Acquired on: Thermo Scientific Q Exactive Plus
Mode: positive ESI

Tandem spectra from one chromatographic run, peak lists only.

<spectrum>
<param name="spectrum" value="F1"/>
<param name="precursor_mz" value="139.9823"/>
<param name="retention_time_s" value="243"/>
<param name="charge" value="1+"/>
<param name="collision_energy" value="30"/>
<Mz>69.9855 116.9658 116.9728 139.9820</Mz>
<rel_int>430 1000 204 828</rel_int>
</spectrum>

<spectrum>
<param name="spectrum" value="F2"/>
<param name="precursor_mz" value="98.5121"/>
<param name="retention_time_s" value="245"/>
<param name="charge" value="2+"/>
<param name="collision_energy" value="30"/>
<Mz>50.1641 53.0391 55.0548 57.0342 57.9354 68.8345 70.0655 71.0495 71.0608 72.9376 79.0547 81.0701 87.0042 88.0042 90.9476 95.3634 97.0096 98.5117 104.7744 113.9638 131.9744 140.0643 153.2614</Mz>
<rel_int>48 84 122 86 129 128 107 111 46 173 281 1000 315 47 52 44 57 55 46 208 115 43 49</rel_int>
</spectrum>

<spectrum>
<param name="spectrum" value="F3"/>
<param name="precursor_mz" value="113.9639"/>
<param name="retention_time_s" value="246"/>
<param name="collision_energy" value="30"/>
<Mz>59.8305 79.5536 90.1898 96.5766 97.0233</Mz>
<rel_int>1000 986 878 917 984</rel_int>
</spectrum>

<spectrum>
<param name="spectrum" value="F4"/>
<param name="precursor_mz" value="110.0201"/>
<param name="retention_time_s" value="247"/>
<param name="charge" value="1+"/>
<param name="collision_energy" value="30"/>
<Mz>67.8662 90.2370 98.1847 105.0529</Mz>
<rel_int>838 814 866 1000</rel_int>
</spectrum>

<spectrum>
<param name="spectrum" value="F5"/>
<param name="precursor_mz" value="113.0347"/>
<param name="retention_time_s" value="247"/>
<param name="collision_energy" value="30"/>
<Mz>72.0316</Mz>
<rel_int>1000</rel_int>
</spectrum>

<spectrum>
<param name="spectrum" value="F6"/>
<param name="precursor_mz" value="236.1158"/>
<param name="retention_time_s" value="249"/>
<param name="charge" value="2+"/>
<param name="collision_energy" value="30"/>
<Mz>69.0426 70.0656 82.0653 84.0809 86.0965 87.0442 91.0542 97.4262 103.0389 110.0597 119.0493 119.0726 129.1020 148.1119 149.0594 155.0816 158.0965 168.0910 175.1230 176.0712 182.0882 196.0865 204.5994 205.0909 213.6051 218.5973 220.1333 225.0899 227.6021 228.1044 252.1020 254.1179 269.1284 270.1115 280.0972 298.1061</Mz>
<rel_int>59 62 58 1000 38 64 56 41 52 34 117 156 80 174 34 48 41 45 171 43 67 101 113 57 85 84 34 57 82 47 50 42 63 38 78 53</rel_int>
</spectrum>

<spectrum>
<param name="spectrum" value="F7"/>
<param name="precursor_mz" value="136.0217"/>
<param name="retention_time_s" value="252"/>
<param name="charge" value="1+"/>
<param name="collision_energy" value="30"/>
<Mz>55.7387 56.5578 58.4326 64.8307 70.5942 93.2199 99.0730 125.0497 136.0217</Mz>
<rel_int>279 257 313 283 298 304 301 333 1000</rel_int>
</spectrum>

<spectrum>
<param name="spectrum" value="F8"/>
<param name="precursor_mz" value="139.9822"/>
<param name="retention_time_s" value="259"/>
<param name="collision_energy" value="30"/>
<Mz>66.0956 116.9661 134.9221 139.9819</Mz>
<rel_int>211 1000 235 825</rel_int>
</spectrum>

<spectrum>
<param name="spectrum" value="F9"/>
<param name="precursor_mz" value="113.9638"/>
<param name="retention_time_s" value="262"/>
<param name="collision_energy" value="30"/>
<Mz>58.9331 64.6895 68.4521 68.4560 76.6615 97.4270</Mz>
<rel_int>331 303 1000 546 293 549</rel_int>
</spectrum>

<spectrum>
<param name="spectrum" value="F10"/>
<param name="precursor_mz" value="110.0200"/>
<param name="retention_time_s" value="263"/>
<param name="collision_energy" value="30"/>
<Mz>55.8499 56.5731 68.9711 97.4223 97.4277</Mz>
<rel_int>287 299 1000 459 361</rel_int>
</spectrum>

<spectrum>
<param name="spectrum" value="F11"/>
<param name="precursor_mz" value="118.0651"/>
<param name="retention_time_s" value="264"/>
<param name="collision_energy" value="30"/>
<Mz>68.6612 68.9779 97.4248</Mz>
<rel_int>1000 242 579</rel_int>
</spectrum>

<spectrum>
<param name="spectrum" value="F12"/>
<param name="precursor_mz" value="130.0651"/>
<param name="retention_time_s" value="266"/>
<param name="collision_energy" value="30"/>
<Mz>65.2630 70.5942 91.6215 97.4245 97.9715</Mz>
<rel_int>729 1000 809 818 803</rel_int>
</spectrum>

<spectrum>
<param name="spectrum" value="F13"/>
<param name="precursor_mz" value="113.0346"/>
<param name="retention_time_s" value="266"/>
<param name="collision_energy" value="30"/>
<Mz>60.9686 62.8656 70.4133 70.4237 76.5350 96.4260</Mz>
<rel_int>625 760 1000 649 741 727</rel_int>
</spectrum>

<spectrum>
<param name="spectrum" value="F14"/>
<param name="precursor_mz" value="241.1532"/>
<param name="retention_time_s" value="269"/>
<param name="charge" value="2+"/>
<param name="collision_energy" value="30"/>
<Mz>51.8045 64.5654 68.6125 70.0656 72.0811 84.0810 85.0067 89.0597 90.0629 91.0637 92.8235 97.4220 97.5241 106.3413 116.0705 129.0117 133.0857 134.0892 134.0977 135.0901 139.1656 153.1011 177.7344 179.1179 197.1273 223.1068 224.0916 229.9381 241.1542 268.1752 388.1393</Mz>
<rel_int>23 20 92 69 36 93 21 1000 300 402 22 28 23 21 48 20 267 93 33 230 23 28 20 35 67 28 50 23 171 28 25</rel_int>
</spectrum>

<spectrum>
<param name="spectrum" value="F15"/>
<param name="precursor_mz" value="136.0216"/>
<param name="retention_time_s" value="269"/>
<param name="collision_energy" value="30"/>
<Mz>51.4776 66.4195 76.0743 79.2800 120.7928 123.3996 136.0215</Mz>
<rel_int>309 261 329 288 282 332 1000</rel_int>
</spectrum>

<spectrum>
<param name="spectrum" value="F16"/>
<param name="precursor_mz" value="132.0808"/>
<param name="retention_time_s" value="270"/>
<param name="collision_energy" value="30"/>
<Mz>67.6332 97.5617 113.5568 114.8478</Mz>
<rel_int>1000 779 886 837</rel_int>
</spectrum>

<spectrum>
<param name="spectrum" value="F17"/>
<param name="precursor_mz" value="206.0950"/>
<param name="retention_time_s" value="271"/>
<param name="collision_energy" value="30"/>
<Mz>118.0653 119.0686 133.0842 144.0805 145.0843 146.0600 147.0635 148.0661 160.0953 171.0636 188.0706 189.0739 190.0764</Mz>
<rel_int>24 54 36 14 104 145 529 11 72 39 34 1000 32</rel_int>
</spectrum>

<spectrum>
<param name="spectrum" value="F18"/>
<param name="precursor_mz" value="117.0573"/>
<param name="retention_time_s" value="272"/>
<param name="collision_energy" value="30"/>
<Mz>52.4585 62.7614 64.1242 65.3998 66.2744 70.5954 70.9652 82.5455</Mz>
<rel_int>804 818 812 749 798 1000 951 734</rel_int>
</spectrum>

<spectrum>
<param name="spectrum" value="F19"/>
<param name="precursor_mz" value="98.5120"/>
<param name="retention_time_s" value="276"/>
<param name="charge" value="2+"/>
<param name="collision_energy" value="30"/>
<Mz>53.0392 55.0548 57.9354 58.1834 65.2730 70.0655 70.3270 70.3305 71.0497 72.9376 79.0544 81.0701 87.0041 88.0042 90.9479 97.0094 112.4042 113.9638 115.9641 131.9742 184.5679</Mz>
<rel_int>70 131 61 44 48 118 53 62 81 122 335 1000 317 86 44 99 49 155 97 71 50</rel_int>
</spectrum>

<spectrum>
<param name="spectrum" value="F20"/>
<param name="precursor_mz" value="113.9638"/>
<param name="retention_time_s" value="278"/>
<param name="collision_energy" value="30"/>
<Mz>63.2783 64.2976 68.8461 68.8499 91.9434 96.4211 98.9698 106.4138</Mz>
<rel_int>451 461 823 1000 490 518 455 500</rel_int>
</spectrum>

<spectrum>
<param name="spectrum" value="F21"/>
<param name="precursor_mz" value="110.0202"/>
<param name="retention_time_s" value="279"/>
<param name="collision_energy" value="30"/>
<Mz>54.7238 63.8080 68.5832 69.2383 69.2418 75.5954 97.4263</Mz>
<rel_int>522 624 571 1000 831 636 952</rel_int>
</spectrum>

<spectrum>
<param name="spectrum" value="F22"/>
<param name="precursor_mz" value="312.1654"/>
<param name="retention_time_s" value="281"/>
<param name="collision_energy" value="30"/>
<Mz>70.0657 84.0810 86.0968 87.0444 110.0713 116.0707 167.8349 223.0795 229.1306 257.0935</Mz>
<rel_int>638 1000 256 332 389 584 258 275 294 292</rel_int>
</spectrum>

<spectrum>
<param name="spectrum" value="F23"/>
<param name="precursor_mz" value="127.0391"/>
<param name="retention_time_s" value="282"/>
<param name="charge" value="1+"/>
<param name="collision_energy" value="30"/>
<Mz>66.8077</Mz>
<rel_int>1000</rel_int>
</spectrum>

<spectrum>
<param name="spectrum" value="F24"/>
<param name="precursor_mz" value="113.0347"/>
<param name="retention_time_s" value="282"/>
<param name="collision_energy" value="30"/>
<Mz>51.3763 59.4125 68.8770 68.8809 78.1902 83.6674 88.7527 92.5348 97.4217 97.4270 102.3512</Mz>
<rel_int>386 422 1000 951 481 457 509 413 620 743 407</rel_int>
</spectrum>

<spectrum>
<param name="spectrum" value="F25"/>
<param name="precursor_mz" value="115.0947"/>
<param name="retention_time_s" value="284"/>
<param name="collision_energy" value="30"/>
<Mz>75.1292 78.7514 101.5740 112.1673</Mz>
<rel_int>834 1000 836 883</rel_int>
</spectrum>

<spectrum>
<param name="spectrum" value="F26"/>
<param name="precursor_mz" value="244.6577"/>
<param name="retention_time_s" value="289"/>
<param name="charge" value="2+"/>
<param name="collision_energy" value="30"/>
<Mz>67.3105 68.4499 68.4530 69.0704 70.0291 70.0656 84.0809 86.0965 87.0997 97.4268 112.0747 116.0705 129.1020 130.1060 132.1014 147.1127 180.1011 184.1081 198.0754 209.0925 226.1197 232.4863 260.1958 375.2256 387.6411</Mz>
<rel_int>10 14 50 60 11 33 101 1000 17 15 11 11 195 14 20 13 25 18 20 40 70 10 19 28 12</rel_int>
</spectrum>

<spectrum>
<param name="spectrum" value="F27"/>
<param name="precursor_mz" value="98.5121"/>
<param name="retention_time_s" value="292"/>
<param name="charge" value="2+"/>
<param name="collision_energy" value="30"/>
<Mz>53.0393 55.0548 56.0500 56.9427 57.9354 58.0657 69.2511 69.7501 70.0656 71.0495 72.9377 79.0545 81.0701 87.0042 90.9480 96.0093 97.0094 107.2499 113.9638 115.9643 131.9742 159.5342</Mz>
<rel_int>70 110 66 75 83 47 136 40 142 56 90 289 1000 183 88 86 56 46 190 59 82 44</rel_int>
</spectrum>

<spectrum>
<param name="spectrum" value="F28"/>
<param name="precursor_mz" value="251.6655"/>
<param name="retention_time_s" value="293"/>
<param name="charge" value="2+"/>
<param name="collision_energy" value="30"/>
<Mz>57.7970 59.0498 69.0704 70.0656 84.0444 84.0809 85.0844 86.0966 87.0439 87.0999 89.0598 98.9841 101.0597 101.1067 117.0902 129.1022 132.1016 135.5381 160.6642 207.0762 222.1233 228.9667 233.0916 240.1342 258.1453 260.1980 276.1534 324.4709 371.2289 389.2372 423.7376 491.2386</Mz>
<rel_int>17 102 105 34 20 271 19 1000 45 49 37 240 35 17 16 456 22 17 18 43 32 24 31 160 29 20 25 18 47 86 17 18</rel_int>
</spectrum>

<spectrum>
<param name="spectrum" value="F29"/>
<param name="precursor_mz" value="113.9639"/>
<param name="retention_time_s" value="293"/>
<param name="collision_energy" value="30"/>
<Mz>60.5350 70.0015 75.4064 86.4796 90.6849 93.5721</Mz>
<rel_int>483 1000 668 761 620 623</rel_int>
</spectrum>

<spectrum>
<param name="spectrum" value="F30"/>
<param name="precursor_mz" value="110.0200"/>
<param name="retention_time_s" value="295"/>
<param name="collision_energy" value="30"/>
<Mz>75.5865 77.3120 77.7474 84.4841 85.2831 86.8510</Mz>
<rel_int>774 1000 826 693 836 773</rel_int>
</spectrum>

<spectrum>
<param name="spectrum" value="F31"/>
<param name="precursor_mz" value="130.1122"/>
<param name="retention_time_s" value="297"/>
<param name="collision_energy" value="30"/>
<Mz>62.1148 77.5243 113.2193</Mz>
<rel_int>1000 959 937</rel_int>
</spectrum>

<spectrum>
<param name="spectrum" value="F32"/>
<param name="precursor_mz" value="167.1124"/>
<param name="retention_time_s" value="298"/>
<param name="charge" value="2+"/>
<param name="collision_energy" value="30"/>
<Mz>52.5220 53.8251 55.0549 56.0500 57.0577 67.0548 69.7323 72.0812 81.0700 83.0857 84.0810 86.0966 93.0697 94.0652 95.0728 97.4270 107.0856 116.9665 121.0838 121.1020 122.0961 130.1120 130.6138 139.1168 139.9818 144.1097 144.6113 149.0702 203.1542 204.1378 242.1908 242.9125</Mz>
<rel_int>13 11 67 19 14 24 29 43 25 51 186 16 20 33 109 12 23 13 31 13 33 1000 156 22 18 88 20 12 25 37 18 12</rel_int>
</spectrum>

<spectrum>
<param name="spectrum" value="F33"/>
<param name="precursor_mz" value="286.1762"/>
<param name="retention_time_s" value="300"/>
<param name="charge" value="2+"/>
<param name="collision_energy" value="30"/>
<Mz>52.0377 68.5716 69.0702 70.0656 71.0860 72.0814 84.0811 86.0965 87.4809 88.0391 89.0596 90.0630 97.4239 110.0711 116.0706 127.0866 129.1018 143.1178 155.0814 171.1125 187.1081 201.1224 229.1547 286.1756 440.7197 558.3799</Mz>
<rel_int>35 174 49 1000 43 171 94 355 37 57 67 47 95 48 878 303 61 297 243 80 55 47 88 215 40 41</rel_int>
</spectrum>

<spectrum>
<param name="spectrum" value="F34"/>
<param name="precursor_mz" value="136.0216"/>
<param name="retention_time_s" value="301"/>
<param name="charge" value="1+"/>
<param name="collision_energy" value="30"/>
<Mz>89.7832 126.9787 136.0215</Mz>
<rel_int>315 320 1000</rel_int>
</spectrum>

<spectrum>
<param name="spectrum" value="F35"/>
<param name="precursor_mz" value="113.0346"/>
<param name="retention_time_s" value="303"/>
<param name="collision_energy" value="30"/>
<Mz>53.7938 55.5710 59.4247 64.7515 68.1941 68.1981 83.7281 97.4228 97.4283</Mz>
<rel_int>290 250 273 311 788 1000 343 617 437</rel_int>
</spectrum>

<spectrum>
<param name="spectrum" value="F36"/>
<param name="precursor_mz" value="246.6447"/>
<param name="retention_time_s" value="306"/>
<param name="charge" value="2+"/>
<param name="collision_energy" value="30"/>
<Mz>70.0656 84.0810 86.0965 87.0999 113.0605 114.6084 127.0761 128.0838 130.0654 132.0809 144.0808 146.0605 156.0807 160.0752 168.0801 170.0603 174.0915 177.6363 182.6290 183.0916 183.1203 184.0757 188.0710 191.6337 192.1350 200.6387 201.1411 202.0866 214.6366 215.1384 219.0199 223.6417 224.1426 229.0967 230.0811 385.8343</Mz>
<rel_int>40 124 165 82 52 33 60 33 100 55 107 87 1000 50 77 96 250 286 78 59 127 70 265 865 222 477 135 105 372 111 54 196 67 84 422 30</rel_int>
</spectrum>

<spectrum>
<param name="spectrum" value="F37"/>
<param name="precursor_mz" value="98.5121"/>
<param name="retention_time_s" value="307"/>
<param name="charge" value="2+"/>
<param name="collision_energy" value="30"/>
<Mz>53.0392 55.0548 57.0339 57.9355 68.4047 69.0707 70.0656 71.0497 72.9376 75.9365 79.0547 81.0702 87.0042 88.0043 90.9479 93.3003 95.6177 96.0096 97.0095 98.5121 113.9639 116.9944 131.9745 153.9722 178.4784</Mz>
<rel_int>73 162 92 119 242 90 199 85 80 55 447 1000 282 97 86 49 49 111 68 56 120 59 118 50 51</rel_int>
</spectrum>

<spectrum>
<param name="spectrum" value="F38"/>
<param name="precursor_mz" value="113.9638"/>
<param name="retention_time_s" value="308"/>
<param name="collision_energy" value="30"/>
<Mz>50.2158 50.3153 51.6297 52.8155 66.8173 68.7231 68.7265 97.4225 97.4278</Mz>
<rel_int>348 327 399 347 388 764 1000 903 487</rel_int>
</spectrum>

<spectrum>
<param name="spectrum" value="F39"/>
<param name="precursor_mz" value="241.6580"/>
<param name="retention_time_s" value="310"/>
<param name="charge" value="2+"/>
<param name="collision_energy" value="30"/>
<Mz>55.0549 57.0705 68.5725 70.0655 72.0812 73.0847 74.4578 84.0809 86.0446 86.0964 97.4253 112.0871 116.0705 117.0742 127.0866 129.1023 130.0864 134.0964 134.5919 138.0657 166.6663 167.1179 180.1022 181.0854 195.1124 196.0964 197.1283 198.1611 215.1397 239.1504 240.1533 268.1766 269.1804 339.2519 367.2463 383.2409</Mz>
<rel_int>87 31 113 843 1000 44 25 165 26 30 54 72 990 39 82 73 31 93 51 41 30 48 37 27 46 42 104 28 46 707 76 437 56 82 53 124</rel_int>
</spectrum>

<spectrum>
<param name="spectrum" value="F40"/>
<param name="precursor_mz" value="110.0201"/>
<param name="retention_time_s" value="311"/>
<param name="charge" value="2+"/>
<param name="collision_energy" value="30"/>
<Mz>51.7201 101.8727 102.2700</Mz>
<rel_int>996 972 1000</rel_int>
</spectrum>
